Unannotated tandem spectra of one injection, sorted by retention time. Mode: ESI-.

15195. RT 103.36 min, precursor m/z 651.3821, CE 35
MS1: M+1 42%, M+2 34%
597.4402 100
633.2656 41
607.7549 16
591.4403 15
604.9338 9
589.4321 9
593.4916 8
606.7265 7
592.6072 7
467.0269 7
387.4247 7
537.4661 6
622.6583 6
467.8651 6
527.4837 6
615.5706 6
539.3708 5
595.4889 5
481.2034 5
484.6733 5
621.9376 5
563.2746 5

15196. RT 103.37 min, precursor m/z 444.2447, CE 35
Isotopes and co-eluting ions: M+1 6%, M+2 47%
399.3613 100
387.2424 19
426.3840 19
400.4719 18
385.2604 12
408.4608 10
361.3755 8
318.1981 6
179.1397 6
407.1929 6
415.4698 6
305.1734 5
428.3762 5
429.4501 5
412.1624 5
425.4032 5
336.2491 4
243.9961 4
166.1279 4
389.6965 4
354.3320 3
283.1115 3

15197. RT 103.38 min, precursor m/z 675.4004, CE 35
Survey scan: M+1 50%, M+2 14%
615.6201 100
657.5369 54
625.5749 32
309.1121 28
599.5197 21
614.9574 13
363.1082 11
287.2366 11
303.2058 11
643.5163 10
249.0437 8
345.1818 8
291.0869 6
259.0511 6
272.1934 6
271.0752 5
313.2007 5
631.5627 5
656.5853 4
245.1168 4
215.1316 4
613.5163 4

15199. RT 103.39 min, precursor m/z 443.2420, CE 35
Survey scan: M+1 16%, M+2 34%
399.4789 100
407.4067 77
425.4860 46
387.3485 30
371.4237 27
424.3682 27
353.1751 16
293.1328 12
348.2920 9
391.1944 9
398.2802 9
414.4469 8
400.9486 7
239.1416 7
401.6972 7
396.3467 6
217.1462 5
438.2614 5
337.4133 4
309.1552 4
327.0197 4
277.2401 4

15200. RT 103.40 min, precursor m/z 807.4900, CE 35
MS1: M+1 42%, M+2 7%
293.3155 100
760.4264 88
761.3154 62
249.2426 38
275.2050 25
529.2374 12
511.0452 11
253.1073 8
277.3134 6
789.6014 6
788.6407 6
759.2785 4
484.9225 4
779.5414 3
763.4410 3
790.2244 3
734.0421 3
485.5396 3
727.4424 2

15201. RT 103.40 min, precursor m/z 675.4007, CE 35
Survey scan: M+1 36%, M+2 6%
615.5624 100
657.4368 62
625.4981 28
309.1270 23
287.1568 19
599.4404 18
259.0371 12
303.1949 11
249.1406 9
363.1997 9
272.0872 8
643.5676 7
291.1673 7
614.4329 6
313.0453 5
631.2090 5
271.1292 5
245.1159 5
345.0176 4
624.8605 4
616.4942 4
633.4376 4

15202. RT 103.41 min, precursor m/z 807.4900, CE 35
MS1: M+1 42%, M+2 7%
293.2675 100
761.4063 59
762.3425 45
275.3174 29
529.1407 22
294.1849 21
511.1767 15
760.7988 12
789.7634 12
485.1048 9
276.3118 8
250.2230 6
616.4987 6
661.5106 5
512.4417 5
525.5400 4
530.0709 4
734.0591 4
235.2253 4
749.5797 3
790.9184 3
253.1745 3

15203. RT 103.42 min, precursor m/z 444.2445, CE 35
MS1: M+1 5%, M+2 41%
399.4439 100
400.4641 53
425.4731 40
408.2908 38
387.4365 35
383.2795 18
331.7754 16
263.0547 15
426.4414 9
261.3160 8
415.2127 8
385.4064 8
256.0770 8
303.9155 7
402.3303 7
389.4664 7
213.1004 7
228.2791 6
327.1057 6
290.3606 6
257.0648 5
401.2729 5

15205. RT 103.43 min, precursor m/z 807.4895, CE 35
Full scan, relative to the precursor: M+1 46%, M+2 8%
760.4935 100
293.2818 92
761.3546 48
249.1499 36
275.2227 26
511.1758 18
277.2860 15
485.1355 14
529.3083 13
253.0978 10
788.8090 10
235.1018 8
789.7109 6
513.3774 5
702.7576 5
265.3267 4
247.1804 4
778.2696 4
742.9313 3
777.3863 3
771.8009 3
475.1901 3

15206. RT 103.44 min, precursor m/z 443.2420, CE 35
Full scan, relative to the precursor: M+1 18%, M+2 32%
407.4334 100
399.4657 93
425.3981 44
424.4774 41
387.2871 38
412.3432 27
293.1096 23
398.3444 22
353.3021 17
229.0569 13
187.0259 12
348.1955 10
357.1522 10
385.3618 9
416.3700 9
351.1110 9
409.3152 8
426.7274 8
259.2544 7
203.0220 7
279.2797 7
201.8782 6

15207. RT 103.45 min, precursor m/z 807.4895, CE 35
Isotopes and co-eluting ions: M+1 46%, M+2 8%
293.2440 100
761.3160 72
249.1913 31
294.3043 26
275.2439 24
762.3956 21
277.2059 16
511.1795 13
789.9070 13
253.0619 12
485.0876 11
529.4052 11
513.3197 9
250.2987 9
790.7172 8
514.0887 8
763.9120 7
772.8900 5
276.1696 5
530.4341 4
771.4835 3
779.7496 3

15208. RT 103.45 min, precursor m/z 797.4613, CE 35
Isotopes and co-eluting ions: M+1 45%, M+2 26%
751.5040 100
750.3725 93
779.5212 14
487.2048 12
761.5201 11
466.3340 11
389.3964 9
778.6176 8
743.0534 8
753.4013 7
760.4979 7
561.5392 6
702.6033 6
544.5198 6
629.4844 6
291.1983 5
451.9944 5
723.6403 5
713.1920 5
655.4915 4
475.7050 4
277.2215 4

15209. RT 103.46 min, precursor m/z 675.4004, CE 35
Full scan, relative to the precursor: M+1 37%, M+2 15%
615.5642 100
657.5326 49
309.1956 27
625.6703 21
599.5236 19
287.2042 12
259.0497 11
249.1293 11
272.1294 10
303.1674 6
345.2283 6
291.2087 6
643.5231 6
313.1853 5
363.2338 5
625.0668 5
656.4490 4
269.1038 4
271.1861 3
319.1767 3
308.2673 3
631.6617 3

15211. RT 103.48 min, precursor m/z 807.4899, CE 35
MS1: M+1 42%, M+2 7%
293.2764 100
761.2066 58
275.3141 32
277.3143 24
762.3866 24
511.1492 22
513.2574 17
247.2965 16
253.0786 15
294.3621 14
265.2167 13
790.5203 9
485.1549 8
276.2236 7
529.2125 7
512.3157 6
530.3541 6
514.1160 5
789.8057 5
250.1891 5
707.3186 4
763.8820 4

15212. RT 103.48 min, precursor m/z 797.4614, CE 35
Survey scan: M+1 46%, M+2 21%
750.5207 100
751.4763 44
779.1917 19
761.4522 10
753.6066 8
294.8251 7
758.7042 7
466.3018 6
729.4702 5
760.3996 4
293.0873 4
463.9501 4
269.2825 3
449.2066 3
677.4169 3
710.6312 3
541.8619 3
765.3931 3
781.1727 3
694.7626 2
738.6380 2
659.5360 2

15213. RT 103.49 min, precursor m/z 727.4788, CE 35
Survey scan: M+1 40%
581.5441 100
683.6089 28
431.4320 21
709.5123 21
413.2766 16
655.0046 11
312.9999 9
641.4831 8
695.0956 6
597.0178 5
651.6666 4
631.4835 4
684.4875 4
285.1974 4
342.2793 4
459.3771 4
341.3535 3
563.6207 3
699.9742 3
465.9152 3
488.2565 3
712.8692 3

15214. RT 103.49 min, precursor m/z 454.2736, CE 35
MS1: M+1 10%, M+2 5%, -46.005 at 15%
408.3696 100
435.5140 5
436.2670 2

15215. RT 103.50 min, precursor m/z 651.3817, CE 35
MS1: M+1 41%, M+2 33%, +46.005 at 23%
597.3601 100
633.3612 43
615.4230 25
607.4282 18
604.9430 12
591.8209 9
622.8599 9
575.2885 8
343.2651 7
634.5518 7
387.4496 7
525.6734 7
606.3368 6
539.1089 6
578.8579 5
545.5886 5
537.3434 5
589.2570 5
405.2815 5
461.4994 4
522.6262 4
588.3315 4

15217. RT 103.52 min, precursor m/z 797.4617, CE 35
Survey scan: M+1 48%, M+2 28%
751.5251 100
750.3962 91
759.8947 24
779.9713 14
693.2723 12
709.3416 10
713.2204 9
702.3137 8
300.3617 7
743.3583 6
550.7193 6
465.4686 6
733.9158 5
393.3972 5
779.1829 5
549.7028 5
767.4324 5
768.1039 4
487.1101 4
760.8504 4
443.2449 4
425.4578 4

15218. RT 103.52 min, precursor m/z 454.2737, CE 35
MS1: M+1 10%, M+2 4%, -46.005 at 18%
408.3689 100
407.3285 12
436.1978 3

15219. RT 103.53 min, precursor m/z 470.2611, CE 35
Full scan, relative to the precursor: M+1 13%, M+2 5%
451.4838 100
452.3498 50
407.4769 48
426.4050 47
408.4430 16
449.4639 4
453.3838 3
388.7623 3
433.4609 3
351.3386 2

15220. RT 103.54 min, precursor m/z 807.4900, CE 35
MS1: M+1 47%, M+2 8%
763.2648 100
762.5966 97
277.2651 63
275.3061 53
249.2598 52
764.8687 49
513.3367 47
514.3311 42
293.2216 41
294.2979 38
512.0688 37
515.4183 36
250.2367 30
295.1911 28
486.0305 26
278.3012 25
279.2255 25
773.5355 24
265.2576 18
707.2986 18
529.7173 18
553.2570 17

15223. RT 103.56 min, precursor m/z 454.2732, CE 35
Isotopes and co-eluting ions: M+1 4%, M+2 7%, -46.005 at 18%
408.4438 100
407.3566 11
435.9874 5

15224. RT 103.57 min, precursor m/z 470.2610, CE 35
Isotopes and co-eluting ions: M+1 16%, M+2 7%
451.3888 100
426.1847 63
452.4373 45
389.3683 15
453.5006 10
207.1722 9
433.6711 7
455.2356 7
390.4236 3
372.7048 3
367.8847 3
255.2818 3
411.4594 2
442.9677 2
342.2491 2
205.1330 2

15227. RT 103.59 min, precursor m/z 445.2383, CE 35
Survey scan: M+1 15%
381.1053 100
407.4432 31
427.3562 22
400.4676 19
401.3487 17
429.4139 14
377.2249 13
426.3538 12
388.4639 12
385.3839 10
369.2466 8
373.4274 7
249.2102 6
344.2879 6
387.6659 6
383.1901 6
418.3192 5
428.1602 5
411.1201 5
414.4465 4
275.2847 4
261.1495 4

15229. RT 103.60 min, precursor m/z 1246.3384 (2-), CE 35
1188.9417 100
915.8671 100
540.6459 94
1181.8064 93
1079.9231 49
583.6096 45
458.6572 45
545.2013 30
1140.8611 29
525.6577 25
1228.0751 16

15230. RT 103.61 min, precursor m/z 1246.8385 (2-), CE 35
954.9990 100
541.3195 95
581.5789 84
846.1031 67
1227.8617 54
1228.8118 32
915.4137 23
1152.1392 20
906.4924 12

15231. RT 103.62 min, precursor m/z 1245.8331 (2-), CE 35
540.5997 100
1169.6064 85
1077.9208 78
506.6557 62
1200.8442 19

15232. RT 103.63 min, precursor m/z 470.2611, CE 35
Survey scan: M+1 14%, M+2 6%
426.3718 100
451.4545 89
452.3982 87
407.3433 31
453.3526 20
454.3822 13
396.0820 10
433.3884 8
427.2451 7
206.8660 7
443.5128 6
450.5025 6
384.3700 5
326.1697 5
371.3457 5
311.3040 4
441.3347 4
204.9506 3
455.7503 3
409.2678 3
411.1650 3
245.2357 2

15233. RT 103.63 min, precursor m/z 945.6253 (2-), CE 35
927.8008 100
882.1368 33
928.7078 30
899.5864 24
891.8661 22
665.4798 14
577.6353 11
883.9413 9
813.6734 9
847.8596 9
657.9861 9
673.6483 8
358.9708 7
435.1375 7
829.7029 6
909.7883 6
850.8275 6
537.9019 5
821.0664 5
639.8073 3
881.0430 3
887.8130 3

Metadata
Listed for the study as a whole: Petroselinum crispum, blank sample
Acquired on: LTQ-FT (Thermo Fisher Scientific)
Sample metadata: treatment: cultivation shelf grown, 15N labeled; cultivar: Paramount; organism: Petroselinum crispum; tissue: shoot
Study: LC-MS analysis of parsley
Repository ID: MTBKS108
